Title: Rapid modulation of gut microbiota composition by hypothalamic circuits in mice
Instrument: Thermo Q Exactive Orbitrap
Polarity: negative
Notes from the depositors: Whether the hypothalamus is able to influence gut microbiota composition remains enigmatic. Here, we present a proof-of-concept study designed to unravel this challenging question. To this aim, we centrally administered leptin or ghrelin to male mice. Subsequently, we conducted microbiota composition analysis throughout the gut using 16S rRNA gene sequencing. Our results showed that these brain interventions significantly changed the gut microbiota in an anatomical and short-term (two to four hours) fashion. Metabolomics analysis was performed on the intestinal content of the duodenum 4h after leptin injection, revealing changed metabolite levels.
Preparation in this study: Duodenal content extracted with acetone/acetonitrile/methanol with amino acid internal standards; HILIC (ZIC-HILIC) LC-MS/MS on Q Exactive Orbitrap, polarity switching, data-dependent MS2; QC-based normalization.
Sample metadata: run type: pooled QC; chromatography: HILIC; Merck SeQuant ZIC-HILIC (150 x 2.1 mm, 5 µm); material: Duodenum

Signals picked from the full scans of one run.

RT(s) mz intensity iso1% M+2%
836 232.0942 1.0e6 - -
839 191.0682 2.6e6 - -
842 80.9753 1.3e6 - -
845 93.0086 2.0e6 3 -
849 231.9319 1.6e6 - -
855 61.9883 5.4e6 - -
859 89.0251 3.5e6 - -
862 146.9671 1.3e6 - -
875 228.0649 2.9e7 6 1
875 168.0441 4.8e6 4 1
875 411.1303 1.3e6 11 -
897 91.0044 1.9e8 - -
904 96.9610 5.3e6 - -
904 231.9319 1.9e6 4 3
904 194.9282 1.5e6 - -
916 91.0044 1.9e8 - -
926 146.9671 1.8e6 - -
939 91.0043 2.0e8 2 -
942 61.9883 6.1e6 - -
942 146.9671 2.7e6 - -
945 160.8430 1.1e6 3 95
971 91.0044 2.0e8 - -
971 154.0634 2.4e7 6 -
971 163.0746 5.2e6 - -
971 217.0583 2.5e6 6 -
971 309.1315 1.5e6 15 -
991 173.1053 1.3e7 5 -
1000 91.0044 2.0e8 - -
1020 61.9883 5.0e6 - -
1020 89.0251 3.7e6 - -
1029 61.9883 6.1e6 - -
1039 164.8371 1.2e6 - -
1049 91.0044 2.0e8 2 1
1062 61.9883 6.2e6 - -
1065 91.0017 1.5e6 - -
1065 207.0516 1.3e6 - -
1072 91.0045 1.9e8 - -
1078 89.0251 3.4e6 - -
1097 61.9883 6.6e6 - -
1101 126.9372 1.3e6 - -
1120 91.0043 2.1e8 2 1
1145 91.0043 2.0e8 - -
1155 92.0076 4.9e6 - -
1165 91.0043 2.1e8 - -
1165 146.9672 7.4e6 - -
1165 89.0251 3.5e6 - -
1181 91.0014 1.5e6 - -
1184 214.8806 2.3e6 - -
1187 187.8619 6.8e6 2 63
1187 61.9883 6.1e6 - -
1191 91.0044 2.1e8 - -
1191 160.8431 3.8e6 - -
1197 93.0086 1.9e6 - -
1210 91.0044 2.0e8 - -
1229 174.9570 3.5e6 4 1
1245 91.0044 2.1e8 - -
1251 61.9883 6.3e6 - -
1264 160.8431 3.7e6 - -
1274 91.0017 1.4e6 - -
1277 61.9883 6.2e6 - -
1296 91.0014 1.4e6 - -
1300 91.0044 2.1e8 - -
1326 91.0044 2.1e8 - -
1335 91.0044 2.1e8 - -
1348 160.8431 4.2e6 - -
1351 164.8371 1.2e6 - -
1361 187.8619 8.7e6 2 65
1364 91.0044 2.1e8 2 -
1364 162.8402 4.0e6 3 -
1364 190.9293 1.0e6 - -
1374 91.0044 2.1e8 2 1
1374 216.8774 1.3e6 - -
1390 146.9672 8.2e6 - -
1403 146.9671 8.7e6 - -
1403 91.0012 1.6e6 - -
1422 61.9883 6.4e6 - -
1425 192.9295 1.1e6 5 42
1429 91.0044 2.1e8 2 -
1429 243.8993 2.6e6 - -
1429 245.8948 9.7e5 - -
1441 91.0044 2.1e8 0 1
1451 91.0044 2.0e8 0 -
1461 92.0077 4.8e6 - -
1461 89.0251 3.0e6 - -
1471 91.0016 1.6e6 - -
1477 146.9672 8.4e6 - -
1503 61.9883 6.5e6 - -
1509 91.0044 2.0e8 - -
1522 160.8431 5.2e6 - -
1522 93.0086 2.0e6 - -
1522 164.8371 1.5e6 - -
1525 91.0016 1.5e6 - -
1528 91.0044 2.0e8 - -
1531 146.9672 9.1e6 - -
1531 216.8771 1.8e6 - -
1531 241.8992 1.1e6 - -
1538 91.0044 2.0e8 - -
1560 164.8371 1.6e6 - -
1564 89.0251 2.2e6 - -
1576 160.8431 6.9e6 - -
1586 91.0044 1.9e8 0 -
1596 91.0015 1.4e6 - -
1608 89.0251 1.8e6 - -
1624 146.9672 1.1e7 - -
1624 214.8806 6.3e6 - -
1643 91.0044 1.7e8 - -
1647 160.8432 1.0e7 - -
1647 185.8665 9.5e5 - -
1650 162.8402 1.0e7 - -
1650 164.8371 3.1e6 - -
1653 93.0086 1.7e6 - -
1656 61.9883 9.4e6 - -
1663 187.8619 1.6e7 3 61
1663 164.8371 3.3e6 - -
1663 159.8797 1.3e6 - -
1666 160.8432 1.1e7 - -
1666 162.8403 1.1e7 - -
1666 191.8559 1.5e6 - -
1666 80.9752 1.1e6 - -
1679 91.0044 1.6e8 0 1
1682 61.9883 9.2e6 - -
1685 91.0017 9.9e5 - -
1701 160.8432 1.2e7 - -
1701 162.8403 1.1e7 - -
1701 68.9958 9.6e5 - -
1704 61.9883 9.8e6 - -
1711 61.9884 9.2e6 - -
1717 91.0044 1.4e8 2 -
1727 68.9958 1.0e6 - -
1727 133.0155 1.0e6 - -
1730 162.8402 1.1e7 - -
1730 80.9752 1.2e6 - -
1739 89.0251 9.8e5 - -
1743 91.0044 1.3e8 2 -
1746 160.8432 1.1e7 - -
1755 80.9752 1.3e6 - -
1762 61.9883 1.0e7 - -
1762 68.9958 1.2e6 - -
1768 61.9883 1.0e7 - -
1768 121.9453 9.2e5 - -
1771 86.0001 1.1e6 - -
1781 68.9958 1.1e6 3 -
1787 91.0044 9.8e7 - -
1807 80.9752 1.4e6 - -
1823 68.9958 1.2e6 - -
1823 133.0155 1.1e6 - -
1823 121.9454 9.1e5 - -
1829 80.9753 1.3e6 2 -
1832 68.9958 1.2e6 - -
1839 91.0044 8.6e7 0 -
1839 80.9753 1.2e6 - -
1842 61.9883 8.2e6 - -
1855 91.0044 8.1e7 - -
1861 80.9752 1.3e6 - -
1868 86.0002 1.3e6 - -
1871 126.9372 1.3e6 - -
1875 68.9958 1.3e6 - -
1878 91.0043 8.6e7 - -
1878 86.0001 1.4e6 - -
1891 149.9956 5.6e6 - -
1894 86.0001 1.5e6 - -
1894 133.0155 1.1e6 - -
1910 160.8431 4.9e6 - -
1916 86.0001 1.5e6 - -
1923 91.0044 8.7e7 - -
1933 86.0001 1.5e6 - -
1936 68.9958 1.2e6 - -
1936 132.8691 1.0e6 - -
1945 91.0044 8.3e7 - -
1949 160.8432 4.7e6 - -
1949 133.0155 1.0e6 - -
1958 92.0078 1.8e6 - -
1965 132.8691 1.1e6 - -
